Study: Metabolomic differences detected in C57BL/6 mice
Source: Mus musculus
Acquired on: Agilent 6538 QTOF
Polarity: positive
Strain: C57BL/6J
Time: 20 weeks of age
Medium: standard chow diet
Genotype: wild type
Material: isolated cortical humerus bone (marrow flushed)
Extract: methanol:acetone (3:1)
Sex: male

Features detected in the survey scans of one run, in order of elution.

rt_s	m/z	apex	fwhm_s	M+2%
230	964.544	1.5e3	11	-
230	1008.521	1.4e3	7	-
230	639.378	1.4e3	11	-
230	982.521	1.4e3	8	-
230	898.558	1.3e3	12	-
230	996.494	1.3e3	8	-
230	1006.527	1.3e3	11	-
230	954.514	1.2e3	7	-
232	228.155	5.8e3	12	-
232	318.157	4.9e3	10	-
232	632.309	4.5e3	10	-
232	230.113	2.4e3	27	-
232	628.694	2.4e3	14	-
232	654.699	2.0e3	15	-
232	714.394	1.9e3	8	-
232	586.716	1.9e3	18	-
232	344.209	1.8e3	7	-
232	880.583	1.5e3	14	-
232	866.601	1.3e3	10	-
232	600.690	1.3e3	11	-
233	139.910	4.3e3	19	-
233	697.292	3.1e3	11	-
233	669.941	2.4e3	8	-
233	602.686	1.9e3	12	-
233	906.583	1.9e3	14	-
233	684.403	1.8e3	8	-
233	512.782	1.8e3	10	-
233	374.813	1.8e3	16	-
233	680.705	1.7e3	15	-
233	612.717	1.7e3	15	-
233	610.721	1.7e3	11	-
233	500.757	1.6e3	14	-
233	948.568	1.5e3	11	-
233	392.785	1.5e3	19	-
233	854.577	1.5e3	16	-
233	687.263	1.4e3	7	-
233	850.630	1.4e3	8	-
233	518.730	1.4e3	14	-
233	642.671	1.3e3	8	-
233	754.638	1.3e3	14	-
233	1074.521	1.3e3	8	-
233	1024.501	1.2e3	7	-
234	250.862	6.6e3	16	-
234	608.377	4.3e3	12	-
234	636.409	2.8e3	5	-
234	460.770	2.5e3	18	-
234	267.073	2.4e3	20	-
234	692.388	2.3e3	5	-
234	700.381	2.2e3	10	-
234	245.133	2.0e3	19	-
234	628.703	2.0e3	16	-
234	638.727	1.9e3	12	-
234	706.709	1.9e3	8	-
234	696.686	1.8e3	14	-
234	712.657	1.7e3	8	-
234	890.613	1.7e3	11	-
234	1142.497	1.5e3	8	-
234	1116.493	1.4e3	11	-
234	1160.472	1.2e3	7	-
236	264.839	1.0e4	18	-
236	288.150	8.5e3	8	-
236	659.397	8.4e3	8	-
236	650.417	8.0e3	11	-
236	655.349	3.7e3	22	-
236	617.357	3.6e3	15	-
236	468.800	2.8e3	16	-
236	432.766	2.8e3	22	-
236	458.771	2.6e3	15	-
236	368.864	2.3e3	10	-
236	848.630	2.3e3	14	-
236	284.044	2.2e3	11	-
236	608.866	2.1e3	14	-
236	444.793	2.1e3	23	-
236	428.825	2.1e3	12	-
236	738.663	2.0e3	14	-
236	451.205	2.0e3	20	-
236	974.569	1.9e3	8	-
236	484.777	1.8e3	14	-
236	328.053	1.8e3	5	-
236	570.737	1.8e3	22	-
236	824.712	1.7e3	8	-
236	932.597	1.7e3	8	-
236	806.655	1.7e3	11	-
236	260.892	1.7e3	11	-
236	694.686	1.7e3	10	-
236	958.606	1.6e3	11	-
236	940.623	1.6e3	7	-
236	358.841	1.6e3	12	-
236	486.778	1.5e3	22	-
236	494.806	1.5e3	11	-
236	670.671	1.5e3	18	-
236	568.745	1.5e3	10	-
236	736.661	1.4e3	11	-
236	888.612	1.3e3	10	-
236	1094.571	1.3e3	7	-
236	990.552	1.2e3	11	-
237	314.187	3.5e3	12	-
237	292.208	3.5e3	18	-
237	304.110	2.9e3	5	-
237	384.837	2.7e3	18	-
237	426.825	2.6e3	16	-
237	714.748	2.3e3	7	-
237	704.714	2.2e3	11	-
237	646.759	2.2e3	7	-
237	418.787	2.1e3	10	-
237	400.821	2.0e3	23	-
237	874.631	1.8e3	7	-
237	410.847	1.8e3	16	-
237	822.626	1.8e3	14	-
237	832.661	1.8e3	12	-
237	622.752	1.8e3	11	-
237	864.608	1.8e3	12	-
237	580.767	1.8e3	10	-
237	716.748	1.7e3	5	-
237	528.758	1.7e3	15	-
237	306.072	1.6e3	7	-
237	1010.612	1.6e3	7	-
237	554.765	1.5e3	14	-
237	984.613	1.5e3	7	-
237	1084.544	1.5e3	10	-
237	900.644	1.4e3	8	-
237	1078.599	1.4e3	7	-
239	616.355	7.5e3	15	-
239	226.948	7.3e3	10	-
239	274.870	5.1e3	14	-
239	452.824	3.8e3	12	-
239	442.800	2.9e3	16	-
239	174.934	2.7e3	15	-
239	158.959	2.6e3	30	-
239	662.733	2.5e3	10	-
239	636.725	2.4e3	8	-
239	562.797	2.4e3	10	-
239	520.815	2.2e3	10	-
239	790.674	2.1e3	10	-
239	305.148	2.1e3	12	-
239	669.302	2.1e3	7	-
239	394.869	2.0e3	11	-
239	816.682	2.0e3	7	-
239	729.420	2.0e3	11	-
239	620.758	2.0e3	10	-
239	840.689	1.9e3	7	-
239	858.661	1.9e3	8	-
239	161.132	1.8e3	8	-
239	746.691	1.8e3	7	-
239	552.768	1.7e3	12	-
239	942.623	1.7e3	8	-
239	898.641	1.6e3	10	-
239	596.741	1.6e3	7	-
239	1000.581	1.5e3	11	-
239	538.786	1.4e3	7	-
239	956.599	1.4e3	7	-
239	842.687	1.4e3	11	-
239	342.862	1.2e3	8	-
240	244.148	4.2e3	16	-
240	578.774	2.4e3	8	-
240	756.722	2.3e3	10	-
240	157.136	2.2e3	5	-
240	740.744	2.1e3	7	-
240	510.784	2.1e3	14	-
240	462.855	2.0e3	10	-
240	652.832	1.9e3	15	-
240	276.869	1.8e3	8	-
240	478.838	1.8e3	7	-
241	207.982	8.4e3	7	-
241	624.341	6.9e3	14	-
241	106.948	5.2e3	37	-
241	327.984	2.9e3	7	-
241	368.871	2.6e3	7	-
241	615.863	2.0e3	7	-
243	686.443	8.8e3	15	-
243	310.218	2.0e3	5	-
243	1213.693	2.0e3	12	-
243	343.958	1.9e3	7	-
243	629.880	1.7e3	11	-
243	263.200	1.2e3	12	-
244	555.232	6.0e3	14	-
244	158.149	2.8e3	18	-
244	343.848	2.7e3	23	-
244	467.182	2.5e3	15	-
244	539.262	2.5e3	15	-
244	728.922	2.4e3	14	-
244	268.257	1.8e3	10	-
244	821.758	1.5e3	19	-
245	691.948	5.2e3	7	-
245	537.906	4.0e3	7	-
245	626.942	3.6e3	8	-
245	652.406	3.3e3	10	-
245	333.950	3.0e3	8	-
245	736.406	2.8e3	14	-
245	819.387	2.7e3	11	-
245	458.898	2.7e3	11	-
245	605.892	2.2e3	5	-
245	223.171	2.2e3	22	-
245	313.898	2.1e3	18	-
245	296.289	1.5e3	11	-
245	900.767	1.4e3	8	-
247	495.920	9.3e3	7	-
247	463.970	9.1e3	8	-
247	390.912	7.2e3	8	-
247	334.949	5.9e3	10	-
